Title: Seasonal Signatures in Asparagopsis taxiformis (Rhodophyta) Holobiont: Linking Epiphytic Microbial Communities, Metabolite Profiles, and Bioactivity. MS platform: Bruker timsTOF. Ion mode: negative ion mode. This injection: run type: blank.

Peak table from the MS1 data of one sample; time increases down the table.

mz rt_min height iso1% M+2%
674.2889 11.15 1.6e3 - -
649.5069 11.17 2.5e3 - -
543.4429 11.17 2.3e3 - -
144.9651 11.17 2.0e3 - -
620.2815 11.17 1.8e3 - -
814.6413 11.17 1.7e3 - -
860.6487 11.17 1.7e3 - -
232.9254 11.19 1.8e3 - -
813.5744 11.21 2.2e4 52 -
789.5302 11.21 1.3e4 48 45
311.2966 11.21 9.1e3 - -
753.5529 11.21 4.2e3 52 -
692.2644 11.21 1.8e3 - -
799.5590 11.23 3.0e4 45 -
381.3746 11.23 4.0e3 - -
325.0105 11.23 3.8e3 - -
434.3095 11.27 2.5e4 26 -
337.3122 11.27 2.5e3 - -
536.3817 11.27 2.0e3 - -
343.0211 11.29 3.8e3 - -
863.5899 11.29 3.7e3 46 -
849.5742 11.31 5.2e3 50 -
652.5652 11.31 4.3e3 57 -
642.5369 11.31 3.1e3 44 -
839.5454 11.33 3.2e3 58 45
536.3199 11.33 2.9e3 - -
668.3192 11.35 7.1e3 30 -
682.3346 11.35 3.0e3 - -
666.5802 11.35 2.3e3 - -
409.0124 11.35 1.8e3 - -
690.2847 11.37 5.5e4 30 5
676.2711 11.37 3.6e4 31 -
284.2606 11.37 2.1e4 20 -
666.2402 11.37 6.2e3 33 43
254.2494 11.37 2.7e3 - -
658.2788 11.42 2.7e4 29 6
672.2940 11.42 9.7e3 32 -
648.2503 11.44 3.5e3 - -
686.3096 11.46 7.5e4 28 -
666.3033 11.46 3.8e3 38 -
